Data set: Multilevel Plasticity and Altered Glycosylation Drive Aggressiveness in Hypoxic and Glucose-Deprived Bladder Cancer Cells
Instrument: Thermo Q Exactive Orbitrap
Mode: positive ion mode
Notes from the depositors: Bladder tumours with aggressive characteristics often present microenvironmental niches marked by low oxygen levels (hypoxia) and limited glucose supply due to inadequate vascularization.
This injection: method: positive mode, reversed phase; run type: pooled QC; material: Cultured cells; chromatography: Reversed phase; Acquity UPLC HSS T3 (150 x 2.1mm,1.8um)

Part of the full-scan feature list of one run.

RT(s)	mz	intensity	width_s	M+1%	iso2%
325	90.0089	2.3e5	23	-	-
326	317.5788	2.7e5	9	-	-
326	451.2614	2.3e5	6	68	-
326	288.6279	2.2e5	9	31	-
326	261.1451	2.1e5	9	-	-
326	478.2332	2.0e5	6	-	-
326	446.2848	2.0e5	6	-	-
326	324.4755	1.6e5	8	-	-
326	493.6979	1.4e5	6	-	-
326	269.1337	1.4e5	9	-	-
326	624.1526	1.3e5	9	-	-
326	253.1386	1.2e5	5	-	-
326	686.8696	1.2e5	5	-	-
326	247.1031	1.2e5	6	-	-
326	184.0731	1.1e5	9	-	-
326	312.0289	1.1e5	9	-	-
326	298.1043	1.1e5	6	-	-
326	484.2402	1.1e5	5	-	-
326	640.1250	1.0e5	9	-	-
326	269.6050	9.9e4	10	-	-
326	317.0798	9.7e4	10	-	-
326	501.2260	9.6e4	6	-	-
326	329.8000	9.0e4	5	-	-
326	229.0681	8.3e4	15	-	-
326	183.1743	6.6e4	9	-	-
326	74.5313	6.4e4	50	-	-
327	302.1037	2.5e5	9	-	-
327	309.5923	2.2e5	10	-	-
327	539.2051	2.2e5	10	-	-
327	289.0793	1.1e5	9	-	-
327	340.5589	6.9e4	8	-	-
327	557.1915	6.8e4	5	-	-
329	508.2517	9.9e4	9	-	-
330	136.0118	2.0e5	17	-	-
330	348.5452	1.3e5	10	-	-
330	272.2217	1.0e5	8	-	-
331	136.0139	2.1e5	26	-	-
331	110.0141	1.1e5	73	-	-
331	223.1691	9.2e4	49	-	-
331	105.0338	7.0e4	32	-	-
331	179.1430	7.0e4	26	-	-
331	84.0770	5.6e4	14	-	-
332	207.1743	1.8e5	18	-	-
332	113.9580	1.5e5	26	-	-
332	254.2112	8.3e4	6	-	-
334	110.0163	6.4e4	37	-	-
335	110.0265	1.0e5	21	-	-
335	299.9127	7.7e4	59	-	-
335	102.9707	7.6e4	59	-	-
335	126.0240	6.5e4	127	-	-
335	167.9818	5.7e4	54	-	-
335	71.9409	5.0e4	6	-	-
336	232.9673	1.0e5	85	-	-
336	255.1580	9.0e4	12	-	-
336	512.4751	8.8e4	96	-	-
336	272.9195	8.2e4	63	-	-
336	139.0752	6.7e4	193	-	-
336	169.0858	6.0e4	8	-	-
336	169.9976	5.5e4	45	-	-
338	255.2139	8.7e4	8	-	-
338	249.9385	6.6e4	44	-	-
338	416.8492	6.3e4	61	-	-
338	276.8964	6.1e4	26	-	-
338	156.1382	5.9e4	24	-	-
338	610.1827	5.5e4	18	-	-
339	115.1120	2.1e5	9	-	-
339	117.0912	9.1e4	22	-	-
339	136.0048	8.2e4	22	-	-
339	333.1579	7.5e4	6	-	-
339	498.4590	6.5e4	17	-	-
339	213.9828	6.1e4	36	-	-
339	177.0910	6.0e4	23	-	-
340	166.9907	8.8e4	187	-	-
340	287.1614	8.5e4	5	-	-
340	125.9910	7.1e4	17	-	-
340	241.0680	6.7e4	23	-	-
340	183.0512	5.7e4	26	-	-
340	183.0125	5.2e4	14	-	-
340	206.1174	5.0e4	10	-	-
341	215.1251	6.5e4	12	-	-
341	130.4919	5.5e4	8	-	-
341	321.8988	5.4e4	8	-	-
341	162.0705	5.2e4	18	-	-
341	281.1648	5.1e4	31	-	-
343	163.9905	1.2e5	149	-	-
343	260.9241	8.6e4	64	-	-
343	302.9136	8.5e4	62	-	-
343	111.0098	8.0e4	139	-	-
343	225.1093	6.8e4	61	-	-
343	175.1117	5.1e4	12	-	-
344	113.9606	1.3e5	17	-	-
344	154.9847	1.2e5	13	-	-
344	243.9214	9.8e4	64	-	-
344	329.9326	9.7e4	63	-	-
344	154.4857	9.1e4	90	-	-
344	401.8738	7.6e4	62	-	-
344	166.0644	5.7e4	18	-	-
344	171.0344	5.4e4	19	-	-
345	171.1379	2.3e5	13	-	-
345	299.1826	1.0e5	6	-	-
345	233.9664	9.9e4	201	-	-
345	297.9252	5.7e4	9	-	-
345	237.1846	5.4e4	33	-	-
347	277.2007	6.9e4	8	-	-
347	390.3573	6.8e4	8	-	-
347	109.5241	5.9e4	12	-	-
347	110.1048	5.9e4	44	-	-
347	121.9663	5.2e4	9	-	-
347	173.9292	4.3e4	12	-	-
348	98.5157	9.9e4	27	-	-
348	160.9868	6.0e4	17	-	-
348	294.2271	6.0e4	6	-	-
348	138.0628	6.0e4	15	-	-
349	265.1220	2.1e5	9	-	-
349	83.5365	1.7e5	353	-	-
349	280.0974	1.1e5	9	-	-
349	205.0171	9.6e4	178	-	-
349	240.0678	6.8e4	8	-	-
349	102.0069	6.1e4	40	-	-
349	129.0525	5.1e4	15	-	-
350	154.9835	1.0e5	89	-	-
350	113.9606	7.3e4	18	-	-
350	249.1443	6.6e4	5	-	-
352	83.0381	1.6e5	360	-	-
352	114.9612	6.1e4	27	-	-
352	298.9250	4.9e4	15	-	-
352	71.9409	4.9e4	23	-	-
353	90.0089	2.3e5	17	-	-
353	258.2060	8.5e4	6	-	-
353	146.0384	4.7e4	10	-	-
354	136.0635	1.4e5	45	-	-
354	83.0861	5.5e4	19	-	-
356	317.1146	2.3e5	63	-	-
356	219.1126	5.2e4	14	-	-
356	205.1586	4.6e4	17	-	-
356	136.0836	4.5e4	13	-	-
357	120.5278	9.2e4	169	-	-
357	198.1851	7.4e4	5	-	-
357	164.1263	7.2e4	191	-	-
357	250.1775	7.0e4	8	-	-
357	318.8860	6.5e4	8	-	-
357	140.4881	6.5e4	28	-	-
357	610.1826	5.5e4	9	-	-
357	89.0603	5.3e4	15	-	-
357	153.9982	4.8e4	8	-	-
357	148.4744	4.8e4	9	-	-
357	181.1585	4.6e4	6	-	-
358	113.9690	8.7e4	56	-	-
358	453.3681	8.5e4	6	-	-
358	285.8938	8.0e4	64	-	-
358	211.1691	7.6e4	34	-	-
358	108.0447	6.9e4	32	-	-
358	123.0918	5.6e4	17	-	-
359	190.9792	1.3e5	240	-	-
359	282.2787	9.6e4	8	-	-
359	158.9487	7.3e4	63	-	-
359	179.1429	4.6e4	31	-	-
361	115.9643	2.4e5	49	-	-
361	258.8967	7.0e4	66	-	-
361	153.0544	5.3e4	13	-	-
362	136.0648	1.3e5	9	-	-
362	113.9322	8.2e4	9	-	-
362	154.9397	8.0e4	9	-	-
362	134.0601	4.6e4	10	-	-
363	90.0089	1.9e5	18	-	-
363	164.0629	1.7e5	8	-	-
363	82.0658	1.7e5	393	-	-
363	179.5395	1.7e5	9	-	-
363	348.0751	1.2e5	8	-	-
363	144.0205	1.2e5	6	-	-
363	192.5652	1.1e5	6	-	-
363	181.0569	1.1e5	6	-	-
363	147.5397	1.1e5	8	-	-
363	125.9815	7.2e4	41	-	-
363	270.1307	6.0e4	5	-	-
363	289.9266	5.7e4	30	-	-
363	182.9766	5.6e4	42	-	-
363	158.9612	5.4e4	28	-	-
365	200.9956	2.1e5	218	-	-
365	103.0393	1.5e5	26	-	-
365	158.0362	1.5e5	15	-	-
365	166.0224	1.1e5	13	-	-
365	135.0155	9.6e4	6	-	-
365	322.0240	9.3e4	8	-	-
365	115.9577	7.1e4	155	-	-
365	170.1175	6.8e4	85	-	-
365	166.9547	5.3e4	30	-	-
365	288.9064	4.9e4	22	-	-
365	175.1116	4.5e4	13	-	-
366	163.5146	1.9e5	9	-	-
366	284.2943	8.0e4	9	-	-
366	138.0627	7.2e4	112	-	-
366	229.8928	6.1e4	81	-	-
367	200.0831	9.2e4	94	-	-
367	149.0183	8.4e4	8	-	-
367	143.0490	6.9e4	126	-	-
367	253.1795	6.4e4	26	-	-
367	114.9612	5.7e4	6	-	-
368	96.9723	1.8e5	313	-	-
368	243.0835	1.1e5	15	-	-
368	239.1639	8.1e4	12	-	-
368	125.9911	6.5e4	32	-	-
368	138.0912	5.3e4	45	-	-
370	104.0307	2.2e5	215	-	-
370	209.1534	1.6e5	12	-	-
370	415.2109	1.2e5	6	-	-
370	194.9750	5.2e4	24	-	-
371	228.1956	1.5e5	15	-	-
371	153.0109	1.0e5	275	-	-
371	155.0415	9.3e4	82	-	-
371	113.9964	8.9e4	49	-	-
371	102.0617	5.8e4	118	-	-
372	100.0147	9.2e4	64	-	-
372	90.0919	8.2e4	189	-	-
372	404.3366	7.4e4	13	-	-
372	127.9539	7.0e4	176	-	-
372	190.1224	5.0e4	13	-	-
374	302.3050	1.1e5	10	-	-
374	269.9209	9.4e4	77	-	-
374	196.0038	4.1e4	5	-	-
375	136.0166	1.7e5	79	-	-
375	321.8983	5.9e4	24	-	-
375	124.0759	5.6e4	19	-	-
375	110.0164	4.7e4	17	-	-
376	252.9969	2.1e5	9	-	-
376	333.1094	2.0e5	10	-	-
376	295.1537	1.5e5	8	-	-
376	304.2995	9.7e4	8	-	-
376	301.1617	9.2e4	12	-	-
376	131.0856	4.9e4	28	-	-
377	250.9998	2.4e5	10	-	-
377	350.9866	1.6e5	9	-	-
377	366.9608	1.1e5	9	-	-
377	364.9637	9.5e4	9	-	-
377	174.9920	7.6e4	8	-	-
377	90.5076	5.5e4	14	-	-
377	446.3260	5.4e4	6	-	-
377	213.9828	4.8e4	27	-	-
379	348.9896	1.5e5	10	-	-
379	98.9846	1.0e5	9	-	-
379	157.0833	9.5e4	74	-	-
379	255.1951	8.8e4	8	-	-
379	74.5313	6.2e4	17	-	-
379	219.1127	5.3e4	10	-	-
379	206.1174	5.3e4	25	-	-
380	99.0141	2.7e5	6	-	-
380	127.0753	1.1e5	17	-	-
380	148.9769	9.1e4	9	-	-
380	537.1654	7.9e4	193	-	-
380	468.3080	7.3e4	6	-	-
380	103.9559	6.4e4	154	-	-
380	289.9266	5.6e4	19	-	-
380	281.1647	4.7e4	21	-	-
380	167.0701	4.7e4	8	-	-
380	84.1020	4.6e4	17	-	-
380	71.9409	4.4e4	10	-	-
381	110.0234	2.2e5	276	-	-
381	168.0253	1.1e5	383	-	-
381	313.9607	5.3e4	15	-	-
381	318.8861	4.9e4	8	-	-
383	115.9642	2.2e5	8	-	-
383	77.9993	6.4e4	17	-	-
384	205.1586	5.4e4	32	-	-
384	168.0101	4.9e4	12	-	-
385	127.9822	6.1e4	30	-	-
385	183.1379	5.2e4	30	-	-
387	301.1042	1.2e5	6	-	-
387	342.1905	8.5e4	6	-	-
387	134.0965	6.9e4	72	-	-
387	279.1227	6.1e4	5	-	-
387	130.4919	5.4e4	13	-	-
387	232.9282	4.9e4	8	-	-
387	125.9910	4.6e4	5	-	-
388	135.9803	1.2e5	14	-	-
388	83.0152	7.6e4	159	-	-
388	205.0494	6.1e4	6	-	-
389	314.3048	1.2e5	10	-	-
389	132.5365	9.6e4	88	-	-
389	102.0307	4.0e4	10	-	-
390	140.0212	7.9e4	183	-	-
390	100.5104	6.9e4	26	-	-
390	258.0646	6.9e4	150	-	-
390	185.1145	6.1e4	9	-	-
390	177.0910	5.6e4	34	-	-
390	528.4982	5.3e4	8	-	-
390	111.5222	5.1e4	15	-	-
390	192.0617	5.0e4	16	-	-
390	190.1223	4.3e4	8	-	-
392	148.9770	8.5e4	45	-	-
392	114.0173	4.9e4	9	-	-
393	211.1690	5.5e4	31	-	-
394	136.0632	1.4e5	49	-	-
394	127.0755	1.1e5	153	-	-
394	107.0706	5.5e4	13	-	-
394	160.9868	4.2e4	12	-	-
396	468.3080	1.2e5	8	-	-
396	499.1632	8.0e4	8	-	-
396	117.0912	5.9e4	18	-	-
396	240.1803	5.4e4	26	-	-
397	238.1112	2.6e5	9	-	-
397	263.1601	2.5e5	8	-	-
397	514.3160	2.0e5	9	34	-
397	460.2687	2.0e5	9	-	-
397	254.0835	1.5e5	8	-	-
397	235.0687	1.4e5	8	-	-
397	255.5818	1.3e5	7	-	-
397	368.0693	1.1e5	9	-	-
397	206.1903	1.0e5	9	-	-
397	425.0674	9.9e4	8	-	-
397	306.2423	9.0e4	13	-	-
397	210.5481	7.4e4	7	-	-
397	91.0250	7.0e4	59	-	-
397	320.1643	6.6e4	5	-	-
397	167.1430	6.5e4	115	-	-
397	143.0107	6.1e4	106	-	-
397	421.2187	6.1e4	5	-	-
397	446.2535	6.1e4	5	-	-
397	108.0448	5.9e4	159	-	-
397	297.1480	5.8e4	5	-	-
397	282.9109	4.9e4	61	-	-
398	90.0090	1.5e5	25	-	-
398	384.0411	1.5e5	8	-	-
398	386.3259	1.0e5	9	-	-
398	418.3886	8.8e4	8	-	-
398	293.1147	8.4e4	8	-	-
398	256.1216	5.8e4	5	-	-
398	383.0443	5.5e4	5	-	-
398	84.0608	4.1e4	10	-	-
399	286.3101	1.9e5	10	-	-
399	346.3312	1.0e5	9	-	-
399	183.0806	7.1e4	5	-	-
401	472.3417	1.2e5	6	-	-
401	263.2214	7.9e4	5	-	-
401	452.2766	6.5e4	5	-	-
401	175.1117	4.8e4	17	-	-
402	136.0380	1.1e5	25	-	-
402	136.0048	9.6e4	77	-	-
403	448.3413	2.3e5	9	30	-
405	494.3236	1.5e5	10	-	-
405	134.0632	7.1e4	40	-	-
405	109.9896	6.2e4	23	-	-
405	125.9487	6.1e4	38	-	-
405	251.1641	5.9e4	5	-	-
405	417.8459	5.4e4	17	-	-
406	424.3415	2.1e5	13	28	-
406	198.1851	1.0e5	9	-	-
406	266.6388	8.5e4	23	-	-
406	129.1274	7.2e4	69	-	-
406	149.9528	6.5e4	35	-	-
406	328.3206	6.3e4	8	-	-
406	225.1094	5.7e4	111	-	-
406	260.9242	5.6e4	25	-	-
406	110.1048	5.4e4	39	-	-
406	285.8942	4.9e4	22	-	-
406	221.1898	4.9e4	10	-	-
407	182.9915	1.5e5	143	-	-
407	340.3206	9.9e4	12	-	-
407	152.0386	8.9e4	280	-	-
407	103.0323	7.6e4	53	-	-
407	192.9762	7.4e4	154	-	-
407	253.1796	7.0e4	40	-	-
407	113.9701	6.6e4	19	-	-
407	231.9707	5.7e4	12	-	-
407	413.2659	4.1e4	12	-	-
409	179.1430	5.7e4	14	-	-
409	344.3157	5.5e4	6	-	-
410	136.0159	1.6e5	51	-	-
410	100.0148	6.8e4	12	-	-
410	213.1847	6.3e4	26	-	-
410	416.8491	5.3e4	30	-	-
410	302.9135	5.1e4	22	-	-
410	162.9841	5.1e4	12	-	-
410	102.0307	4.2e4	16	-	-
411	412.3416	1.0e5	10	-	-
411	179.0718	7.5e4	202	-	-
411	170.1175	5.2e4	13	-	-
411	148.1119	4.6e4	8	-	-
411	289.9266	3.9e4	9	-	-
412	171.9593	1.1e5	178	-	-
412	401.8739	7.0e4	38	-	-
412	272.9195	5.7e4	17	-	-
412	181.0144	4.6e4	5	-	-
412	121.9663	4.1e4	22	-	-
414	137.9984	2.8e5	179	-	-
414	311.9457	2.7e5	174	-	-
414	356.3518	2.4e5	14	-	-
414	117.9597	1.3e5	238	-	-
414	263.1674	1.1e5	7	-	-
414	406.7477	6.1e4	33	-	-
414	166.0644	6.0e4	56	-	-
414	258.8969	5.5e4	18	-	-
415	94.5460	2.1e5	237	-	-
415	214.9174	1.8e5	170	-	-
415	474.3573	1.5e5	8	-	-
415	139.0204	8.9e4	413	-	-
415	138.0912	5.4e4	52	-	-
415	400.3781	5.0e4	10	-	-
415	281.1649	4.9e4	17	-	-
416	257.0991	9.5e4	18	-	-
416	295.9682	8.4e4	170	-	-
